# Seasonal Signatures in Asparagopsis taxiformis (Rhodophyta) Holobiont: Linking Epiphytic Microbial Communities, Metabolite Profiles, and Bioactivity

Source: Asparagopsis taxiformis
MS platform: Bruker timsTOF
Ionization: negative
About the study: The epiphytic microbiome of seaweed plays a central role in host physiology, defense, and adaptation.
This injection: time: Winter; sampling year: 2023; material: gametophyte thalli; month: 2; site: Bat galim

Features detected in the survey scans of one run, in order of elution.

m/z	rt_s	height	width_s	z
246.8265	30	1.6e5	5	-
434.6741	30	1.5e5	5	-
348.7548	30	1.4e5	9	1
128.8935	30	1.1e5	5	-
436.6721	30	1.1e5	5	-
418.7816	30	1.0e5	9	-
420.7794	30	1.0e5	9	-
432.6760	30	1.0e5	5	-
344.7633	30	8.3e4	7	-
342.7656	30	8.0e4	7	-
284.8235	30	7.9e4	7	-
296.7601	30	7.2e4	7	-
414.6842	30	6.9e4	5	-
346.7579	30	6.3e4	9	-
294.7626	30	5.6e4	7	-
268.8284	30	5.3e4	9	-
488.6670	30	5.3e4	5	-
270.8443	30	5.2e4	7	-
164.9197	30	4.9e4	7	-
218.8494	30	4.7e4	5	-
412.6861	30	4.7e4	7	-
166.9176	30	4.4e4	9	-
352.7509	30	4.3e4	7	-
416.6820	30	4.3e4	7	-
206.9126	30	4.1e4	9	-
282.8255	30	4.0e4	7	-
286.8218	30	4.0e4	7	-
220.8304	30	4.0e4	5	-
204.9147	30	3.9e4	9	-
422.7777	30	3.5e4	7	-
416.7836	30	3.4e4	7	-
292.7651	30	3.3e4	7	-
486.6692	30	3.2e4	5	-
266.8307	30	2.9e4	5	-
270.8265	30	2.9e4	5	-
442.6606	30	2.8e4	5	-
184.9281	30	2.8e4	7	-
272.8421	30	2.8e4	7	-
340.7674	30	2.7e4	7	-
340.7502	30	2.7e4	5	-
182.9304	30	2.7e4	7	-
130.8909	30	2.6e4	5	-
430.6782	30	2.5e4	5	-
268.8463	30	2.5e4	7	-
438.6702	30	2.4e4	5	-
220.8469	30	2.3e4	5	-
318.7421	30	2.3e4	5	-
398.6705	30	2.1e4	5	-
320.7400	30	2.1e4	5	-
466.7677	30	1.7e4	7	-
484.6710	30	1.7e4	5	-
362.7511	30	1.6e4	7	-
322.8426	30	1.5e4	5	-
320.8450	30	1.4e4	7	-
286.8389	30	1.4e4	9	-
173.0815	30	1.2e4	5	-
410.6880	30	1.1e4	5	-
290.7672	30	1.1e4	7	-
208.9284	30	1.1e4	7	-
162.9207	30	1.0e4	7	-
206.9303	30	1.0e4	9	-
304.8049	30	9.8e3	7	-
322.8162	30	9.6e3	7	-
160.9228	30	9.3e3	7	-
304.8496	30	8.5e3	7	-
468.7656	30	8.2e3	7	-
464.7696	30	8.0e3	7	-
316.7443	30	7.5e3	5	-
288.8369	30	7.2e3	9	-
202.8988	30	7.2e3	7	-
404.7653	30	6.9e3	9	-
306.8028	30	6.4e3	7	-
204.8971	30	6.4e3	7	-
142.9989	30	6.4e3	10	-
304.8326	30	6.4e3	7	-
112.9869	30	6.2e3	9	-
136.9246	30	6.0e3	10	-
384.7586	30	5.6e3	7	-
302.8076	30	5.6e3	5	-
366.7653	32	3.0e5	7	1
364.7673	32	9.9e4	7	-
370.7614	32	9.2e4	7	-
324.7549	32	7.4e4	5	-
326.7528	32	6.7e4	7	-
190.8988	32	4.3e4	7	-
192.8969	32	4.1e4	7	-
344.7410	32	3.6e4	12	1
350.7360	32	3.2e4	12	-
400.6684	32	3.0e4	5	-
322.7572	32	2.7e4	7	-
328.7507	32	2.3e4	5	-
250.7541	32	1.9e4	7	-
252.7522	32	1.7e4	7	-
338.7528	32	1.6e4	7	-
181.0542	32	1.6e4	7	-
416.6309	32	1.6e4	7	-
404.7844	32	1.6e4	7	-
402.7863	32	1.5e4	7	-
444.6260	32	1.5e4	7	-
302.8341	32	1.4e4	7	-
118.9133	32	1.2e4	9	-
336.7547	32	1.1e4	9	-
446.6239	32	1.1e4	7	-
400.7715	32	1.1e4	7	-
372.6736	32	1.1e4	7	-
414.6330	32	1.1e4	9	-
442.6282	32	1.0e4	7	-
402.7702	32	1.0e4	7	-
418.6287	32	1.0e4	7	-
552.5484	32	9.7e3	7	-
120.9114	32	9.6e3	7	-
554.5460	32	9.4e3	7	-
115.0766	32	9.3e3	7	-
300.8364	32	8.5e3	7	-
406.7603	32	7.8e3	9	-
408.7580	32	7.7e3	9	-
346.7785	32	6.6e3	7	-
346.7388	34	9.3e4	12	1
278.7170	34	3.1e4	9	-
280.7148	34	2.9e4	9	-
236.9084	34	2.4e4	9	-
238.9065	34	2.1e4	9	-
216.8011	34	2.0e4	11	-
258.8117	34	2.0e4	7	-
140.9195	34	1.2e4	14	-
256.8139	34	1.1e4	7	-
276.7189	34	1.1e4	9	-
282.7122	34	1.0e4	9	-
214.8031	34	1.0e4	9	-
218.7987	34	9.4e3	7	-
260.8097	34	8.5e3	9	-
228.8332	34	7.0e3	9	-
286.7398	34	6.1e3	14	-
374.9929	36	2.2e4	13	1
173.0137	36	1.6e4	22	-
132.9822	36	1.4e4	10	-
296.6878	36	1.1e4	12	-
201.0259	36	1.1e4	20	1
267.8206	36	7.5e3	10	-
298.6861	36	5.6e3	17	-
217.0036	37	3.1e5	20	1
174.9928	37	6.1e4	14	1
202.9878	37	2.8e4	13	-
332.9824	37	1.3e4	8	-
294.6896	37	1.0e4	13	-
178.8446	37	8.8e3	23	-
160.9771	37	6.5e3	10	-
220.9966	37	6.4e3	17	-
526.6003	41	5.8e3	23	-
446.6740	42	1.7e4	17	1
444.6757	42	1.1e4	20	-
528.5981	42	6.1e3	22	-
215.8491	45	1.3e4	17	-
217.8473	45	6.3e3	15	-
213.8513	45	5.7e3	17	-
261.8378	47	2.2e4	13	-
263.8357	47	2.1e4	14	-
309.8240	49	5.3e4	17	1
258.8439	55	6.2e3	25	-
274.8213	235	7.1e3	28	-
420.6773	254	1.6e4	40	-
228.8136	261	8.9e3	39	-
266.8304	263	2.0e4	22	1
126.9052	264	4.6e5	39	-
268.8284	264	3.9e4	22	1
230.8116	264	8.4e3	34	-
462.6691	265	1.2e4	32	-
290.7669	265	1.2e4	54	-
292.7649	266	3.7e4	56	1
464.6672	266	3.6e4	30	1
468.6638	266	1.3e4	31	-
296.7608	266	1.2e4	53	-
808.4403	270	8.9e3	20	-
806.4423	272	1.2e4	21	-
804.4447	272	1.0e4	18	-
444.6582	272	5.9e3	25	-
418.6948	274	1.7e4	21	-
112.9859	274	7.8e3	57	-
320.7599	275	1.6e5	26	1
318.7619	275	5.2e4	27	1
324.7558	275	5.1e4	26	1
420.6938	275	2.5e4	30	1
144.0457	278	8.0e3	16	-
304.9325	281	2.2e4	13	1
304.8321	283	9.3e3	13	-
179.0353	284	1.3e4	12	-
364.7317	285	7.0e3	16	-
414.6839	292	2.7e4	17	1
328.7238	292	1.9e4	18	-
412.6860	292	1.6e4	17	-
330.7213	292	9.3e3	17	-
324.7278	292	5.7e3	16	-
326.7258	294	1.7e4	17	-
342.9018	297	2.0e4	12	1
340.9039	297	1.1e4	12	-
184.8232	301	2.0e4	130	-
181.1350	303	1.8e4	11	1
180.8273	304	2.1e4	129	-
228.8334	310	2.0e4	23	-
226.8353	310	1.1e4	21	-
